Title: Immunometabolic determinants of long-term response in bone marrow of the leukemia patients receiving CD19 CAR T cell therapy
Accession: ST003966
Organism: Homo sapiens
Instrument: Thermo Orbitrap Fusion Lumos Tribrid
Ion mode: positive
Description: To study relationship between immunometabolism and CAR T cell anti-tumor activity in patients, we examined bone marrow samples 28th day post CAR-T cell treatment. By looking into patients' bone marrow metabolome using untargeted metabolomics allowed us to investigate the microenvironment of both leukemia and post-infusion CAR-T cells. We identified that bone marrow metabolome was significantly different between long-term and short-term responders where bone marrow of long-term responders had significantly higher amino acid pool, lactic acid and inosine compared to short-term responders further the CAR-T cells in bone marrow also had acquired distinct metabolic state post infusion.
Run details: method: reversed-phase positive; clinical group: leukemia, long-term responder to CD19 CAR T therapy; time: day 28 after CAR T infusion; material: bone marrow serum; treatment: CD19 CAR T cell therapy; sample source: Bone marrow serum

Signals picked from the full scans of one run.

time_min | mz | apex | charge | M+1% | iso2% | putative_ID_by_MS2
0.04 | 141.9586 | 1.8e7 | 1 | 2 | - |
0.04 | 371.1012 | 1.7e7 | 1 | 32 | 18 |
0.04 | 113.9637 | 1.1e7 | 1 | 2 | 1 |
0.04 | 355.0700 | 5.9e6 | 1 | 28 | - |
0.22 | 139.9822 | 2.8e7 | - | - | - |
0.63 | 371.1012 | 1.5e7 | 1 | 30 | - |
0.70 | 116.9663 | 5.9e6 | - | - | - |
0.84 | 151.0353 | 1.4e7 | 1 | 11 | 15 |
0.85 | 128.0192 | 2.8e7 | 1 | 3 | 15 |
0.86 | 110.0087 | 2.4e7 | 1 | 4 | 15 |
0.88 | 147.1128 | 1.0e7 | 1 | 6 | - |
0.98 | 805.3465 | 8.6e6 | - | - | - |
0.98 | 771.3525 | 8.0e6 | - | - | - |
0.98 | 191.0768 | 6.1e6 | - | - | - |
0.99 | 838.8377 | 1.0e8 | 1 | 13 | 5 |
0.99 | 974.8126 | 4.3e7 | 1 | 16 | 5 |
0.99 | 668.8700 | 3.4e7 | 1 | 12 | - |
0.99 | 872.8316 | 2.8e7 | 1 | 14 | - |
0.99 | 1042.7996 | 2.3e7 | 1 | 19 | 5 |
0.99 | 940.8188 | 2.3e7 | 1 | 16 | - |
0.99 | 1008.8059 | 1.7e7 | 1 | 14 | - |
0.99 | 1110.7869 | 1.5e7 | 1 | 16 | - |
0.99 | 1076.7931 | 1.1e7 | 1 | 21 | - |
0.99 | 914.8120 | 1.1e7 | - | - | - |
0.99 | 948.8062 | 9.9e6 | 1 | 28 | - |
0.99 | 839.3397 | 8.8e6 | 2 | 149 | - |
0.99 | 1178.7738 | 8.6e6 | 1 | 23 | - |
0.99 | 669.3718 | 8.0e6 | 2 | 51 | - |
0.99 | 1144.7800 | 7.6e6 | 1 | 24 | - |
0.99 | 873.3333 | 7.4e6 | - | - | - |
0.99 | 907.3270 | 7.1e6 | 2 | 145 | - |
0.99 | 635.3779 | 7.1e6 | - | - | - |
0.99 | 941.3208 | 7.1e6 | - | - | - |
0.99 | 975.3144 | 5.9e6 | 2 | 116 | - |
0.99 | 430.9138 | 1.5e8 | 1 | 7 | 2 |
0.99 | 702.8634 | 1.3e8 | 1 | 11 | 3 |
0.99 | 770.8507 | 1.2e8 | 1 | 13 | 4 |
0.99 | 634.8761 | 1.2e8 | 1 | 11 | 4 |
0.99 | 566.8886 | 1.1e8 | 1 | 9 | 3 |
0.99 | 498.9013 | 1.0e8 | 1 | 8 | 3 |
0.99 | 906.8252 | 6.5e7 | 1 | 16 | 4 |
0.99 | 736.8573 | 3.4e7 | 1 | 12 | - |
0.99 | 804.8446 | 3.2e7 | 1 | 12 | - |
0.99 | 600.8826 | 2.3e7 | 1 | 12 | - |
0.99 | 294.9392 | 2.1e7 | - | - | - |
0.99 | 676.8571 | 1.9e7 | 1 | 19 | - |
0.99 | 744.8448 | 1.9e7 | 1 | 18 | - |
0.99 | 778.8376 | 1.8e7 | 1 | 19 | - |
0.99 | 718.8374 | 1.7e7 | 1 | 15 | 9 |
0.99 | 710.8505 | 1.7e7 | 1 | 19 | - |
0.99 | 786.8246 | 1.6e7 | 1 | 17 | 9 |
0.99 | 812.8316 | 1.6e7 | - | - | - |
0.99 | 650.8501 | 1.5e7 | 1 | 13 | - |
0.99 | 846.8249 | 1.5e7 | 1 | 22 | - |
0.99 | 642.8630 | 1.5e7 | 1 | 17 | - |
0.99 | 854.8117 | 1.4e7 | - | - | - |
0.99 | 582.8627 | 1.3e7 | 1 | 11 | - |
0.99 | 514.8750 | 1.3e7 | - | - | - |
0.99 | 880.8188 | 1.3e7 | - | - | - |
0.99 | 922.7991 | 1.0e7 | 1 | 21 | - |
0.99 | 608.8707 | 9.7e6 | 1 | 18 | - |
0.99 | 982.7994 | 9.4e6 | 1 | 26 | - |
0.99 | 737.3592 | 8.7e6 | 2 | 47 | - |
0.99 | 1016.7939 | 8.5e6 | 1 | 23 | - |
0.99 | 703.3653 | 7.9e6 | 1 | 18 | - |
0.99 | 1050.7866 | 7.7e6 | - | - | - |
0.99 | 990.7864 | 7.3e6 | - | - | - |
0.99 | 1246.7611 | 6.6e6 | - | - | - |
0.99 | 169.0947 | 6.2e6 | - | - | - |
1.00 | 226.9517 | 3.0e8 | 1 | 3 | 1 |
1.00 | 362.9264 | 9.0e7 | 1 | 6 | 3 |
1.00 | 158.9641 | 5.2e7 | 1 | 2 | - |
1.00 | 242.9255 | 3.0e7 | 1 | 4 | 8 |
1.00 | 446.8878 | 2.4e7 | 1 | 8 | 7 |
1.00 | 378.9003 | 1.4e7 | - | - | - |
1.00 | 799.8305 | 7.6e6 | - | - | - |
1.00 | 901.8112 | 5.8e6 | - | - | - |
1.01 | 624.8474 | 3.2e7 | - | - | - |
1.01 | 556.8598 | 2.8e7 | - | - | - |
1.01 | 488.8724 | 2.8e7 | - | - | - |
1.01 | 896.7963 | 1.7e7 | - | - | - |
1.01 | 694.8322 | 1.1e7 | - | - | - |
1.01 | 762.8197 | 1.1e7 | - | - | - |
1.01 | 697.8495 | 1.0e7 | - | - | - |
1.01 | 964.7838 | 1.0e7 | - | - | - |
1.01 | 663.8556 | 9.7e6 | - | - | - |
1.01 | 731.8431 | 9.1e6 | - | - | - |
1.01 | 626.8445 | 8.8e6 | - | - | - |
1.01 | 629.8620 | 8.7e6 | - | - | - |
1.01 | 558.8571 | 8.6e6 | - | - | - |
1.01 | 833.8243 | 8.3e6 | - | - | - |
1.01 | 765.8368 | 8.0e6 | - | - | - |
1.01 | 830.8072 | 7.8e6 | - | - | - |
1.01 | 219.0830 | 5.8e6 | - | - | - |
1.01 | 693.8359 | 5.7e6 | - | - | - |
1.02 | 216.9227 | 5.5e7 | - | - | - |
1.02 | 420.8852 | 3.4e7 | - | - | - |
1.02 | 175.1190 | 2.7e7 | 1 | 8 | - | Arginine, C6H14N4O2 [M+H]+
1.03 | 191.0403 | 5.4e7 | - | - | - |
1.03 | 156.0768 | 8.3e6 | - | - | - |
